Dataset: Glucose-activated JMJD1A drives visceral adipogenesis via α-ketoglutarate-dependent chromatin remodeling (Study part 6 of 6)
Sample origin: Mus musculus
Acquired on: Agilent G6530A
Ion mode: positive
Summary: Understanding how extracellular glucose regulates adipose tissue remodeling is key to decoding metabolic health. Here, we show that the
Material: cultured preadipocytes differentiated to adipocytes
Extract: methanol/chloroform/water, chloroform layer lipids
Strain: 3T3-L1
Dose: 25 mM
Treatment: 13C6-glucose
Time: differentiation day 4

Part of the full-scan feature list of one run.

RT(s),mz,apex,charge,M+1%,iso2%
623,237.183,4.2e2,-,-,-
623,813.605,4.1e2,1,48,-
623,1348.009,4.1e2,1,86,49
623,207.160,3.5e2,-,-,-
623,183.088,2.8e2,-,-,-
623,677.520,6.7e2,1,45,24
623,1437.093,3.8e2,-,-,-
623,1505.153,3.4e2,-,-,-
623,209.198,3.1e2,-,-,-
624,1494.138,8.6e2,1,93,61
624,365.355,3.6e2,-,-,-
625,826.593,6.3e2,1,62,21
625,782.561,5.6e2,-,-,-
625,1503.127,3.8e2,-,-,-
625,1436.093,7.2e2,-,-,-
625,101.060,2.7e2,-,-,-
626,1532.161,5.0e2,1,74,-
627,1502.127,4.2e2,-,-,-
627,816.590,9.5e2,1,66,-
627,750.565,7.9e2,-,-,-
627,1491.118,4.6e2,1,83,65
627,424.449,4.2e2,-,-,-
627,1504.142,3.9e2,-,-,-
627,1555.178,3.2e2,-,-,-
627,755.542,3.0e2,-,-,-
628,1544.150,8.5e2,1,98,-
628,761.347,7.3e2,-,-,-
629,762.063,9.7e2,-,-,-
629,207.163,2.9e2,-,-,-
629,1553.132,3.8e2,-,-,-
630,762.105,9.6e2,-,-,-
630,762.213,9.0e2,-,-,-
630,763.159,5.3e2,-,-,-
630,1490.113,4.6e2,-,-,-
630,763.425,3.9e2,-,-,-
630,448.288,2.8e2,-,-,-
631,762.460,8.9e2,-,-,-
631,692.521,6.1e2,1,49,-
631,763.371,4.2e2,-,-,-
631,763.204,4.2e2,-,-,-
631,763.886,3.1e2,-,-,-
631,184.073,3.0e2,-,-,-
631,472.436,2.9e2,-,-,-
631,778.538,1.2e3,1,60,-
631,774.614,5.9e2,-,-,-
632,719.562,3.2e2,-,-,-
632,133.086,3.0e2,-,-,-
633,205.146,2.8e2,-,-,-
634,1460.096,1.2e3,1,98,51
634,1552.159,5.7e2,1,86,-
634,775.625,4.5e2,1,52,-
635,822.631,6.3e2,-,-,-
635,311.310,2.8e2,-,-,-
635,1514.113,3.8e2,1,58,-
635,199.171,2.9e2,-,-,-
635,107.070,2.7e2,-,-,-
636,414.305,3.0e2,-,-,-
636,1570.168,2.8e2,-,-,-
637,736.546,4.5e2,-,-,-
637,1488.113,2.7e2,-,-,-
638,1485.099,1.0e3,1,66,-
638,1534.127,6.4e2,1,94,-
638,100.111,4.7e2,-,-,-
638,1554.169,4.3e2,-,-,-
638,568.490,4.1e2,1,26,-
638,783.635,3.6e2,-,-,-
639,187.128,5.6e2,-,-,-
639,759.575,4.8e2,-,-,-
639,728.597,4.3e2,-,-,-
639,237.183,3.7e2,-,-,-
639,780.565,3.0e2,-,-,-
639,796.615,1.2e3,-,-,-
639,756.558,5.3e2,-,-,-
640,141.114,3.3e2,-,-,-
641,1484.100,1.0e3,-,-,-
641,252.190,6.0e2,-,-,-
641,312.329,5.4e2,-,-,-
641,209.201,3.7e2,-,-,-
641,100.114,3.2e2,-,-,-
642,1479.097,3.4e2,1,75,-
642,111.090,3.2e2,-,-,-
643,1448.044,7.3e2,1,98,49
643,187.130,6.3e2,-,-,-
643,797.617,4.7e2,-,-,-
643,747.584,3.9e2,-,-,-
643,448.288,3.6e2,-,-,-
644,799.604,5.5e2,1,42,-
644,312.325,5.5e2,-,-,-
644,1560.143,4.5e2,-,-,-
644,542.531,4.0e2,-,-,-
645,734.568,1.1e3,-,-,-
645,780.584,7.9e2,-,-,-
645,1507.133,3.7e2,1,85,-
645,365.356,3.4e2,-,-,-
645,693.994,2.9e2,-,-,-
645,528.535,2.9e2,-,-,-
645,157.126,2.7e2,-,-,-
645,1498.075,2.7e2,1,92,-
645,393.290,3.6e2,-,-,-
646,1561.138,4.6e2,1,49,32
646,1478.109,3.8e2,1,96,-
646,533.453,3.2e2,1,42,-
647,756.583,9.4e2,-,-,-
647,577.519,7.7e2,1,49,-
647,524.521,4.9e2,1,47,-
647,757.600,7.0e2,-,-,-
647,101.108,5.7e2,-,-,-
647,1492.078,5.0e2,1,92,-
647,728.567,4.4e2,-,-,-
647,207.160,3.9e2,-,-,-
647,109.073,3.3e2,-,-,-
647,199.171,2.9e2,-,-,-
648,758.584,1.1e3,-,-,-
648,798.601,1.1e3,-,-,-
648,780.572,8.1e2,1,55,-
648,426.365,3.5e2,-,-,-
649,495.439,1.0e3,-,-,-
649,746.590,7.1e2,-,-,-
649,739.049,3.0e2,-,-,-
649,253.212,2.8e2,-,-,-
649,296.242,8.2e2,1,33,-
649,252.190,6.5e2,-,-,-
649,225.134,5.2e2,-,-,-
649,249.203,3.2e2,-,-,-
649,124.091,2.9e2,-,-,-
650,846.650,4.4e2,1,80,-
650,822.622,4.0e2,-,-,-
650,570.474,3.6e2,-,-,-
650,755.597,2.9e2,-,-,-
651,1536.130,7.8e2,1,102,-
651,754.568,4.6e2,-,-,-
651,107.072,3.0e2,-,-,-
651,414.302,4.1e2,-,-,-
651,393.291,2.8e2,-,-,-
652,821.626,9.3e2,-,-,-
652,163.133,3.6e2,-,-,-
653,846.660,5.0e2,-,-,-
653,713.530,4.4e2,-,-,-
653,759.598,6.2e2,-,-,-
653,561.507,4.6e2,-,-,-
653,1538.133,3.8e2,1,49,30
654,689.528,9.6e2,-,-,-
654,1500.077,8.8e2,1,99,58
654,284.294,4.5e2,-,-,-
654,288.250,3.7e2,-,-,-
654,816.618,3.4e2,-,-,-
654,564.516,3.3e2,-,-,-
655,1500.066,8.7e2,1,99,59
655,285.242,7.0e2,-,-,-
655,712.526,7.0e2,-,-,-
655,172.149,5.7e2,-,-,-
655,311.258,4.6e2,-,-,-
655,565.521,4.1e2,-,-,-
655,536.165,4.0e2,-,-,-
655,539.466,3.8e2,-,-,-
655,209.198,3.7e2,-,-,-
655,150.025,3.1e2,-,-,-
655,314.266,2.9e2,-,-,-
655,723.594,5.0e2,-,-,-
655,562.507,3.7e2,-,-,-
655,133.086,2.8e2,-,-,-
656,129.101,8.5e2,-,-,-
656,1560.135,4.6e2,-,-,-
656,563.516,4.2e2,-,-,-
656,114.111,3.4e2,-,-,-
656,690.532,3.3e2,-,-,-
656,1531.142,2.9e2,-,-,-
656,806.598,2.8e2,-,-,-
657,185.118,3.4e2,-,-,-
657,730.555,2.8e2,-,-,-
657,252.188,7.0e2,-,-,-
657,808.632,4.9e2,-,-,-
657,280.160,3.8e2,-,-,-
657,1462.081,3.6e2,-,-,-
657,757.573,3.5e2,-,-,-
657,819.613,2.8e2,-,-,-
658,1530.138,3.5e2,-,-,-
659,1494.087,8.4e2,1,84,-
659,781.609,7.4e2,-,-,-
659,755.563,4.4e2,-,-,-
659,1488.099,6.4e2,1,84,48
659,815.619,3.9e2,-,-,-
659,785.620,2.8e2,-,-,-
660,172.146,8.2e2,-,-,-
660,756.568,7.1e2,-,-,-
660,809.645,6.2e2,-,-,-
660,109.102,3.9e2,-,-,-
660,372.257,3.4e2,-,-,-
661,766.545,3.5e2,-,-,-
661,404.237,2.7e2,-,-,-
661,207.162,3.2e2,-,-,-
661,603.535,3.2e2,-,-,-
662,114.105,3.2e2,-,-,-
662,472.436,2.8e2,-,-,-
663,174.127,4.5e2,-,-,-
663,759.591,4.2e2,-,-,-
663,1518.130,4.2e2,1,92,82
663,1521.129,3.4e2,-,-,-
663,404.231,3.8e2,-,-,-
663,839.623,3.7e2,-,-,-
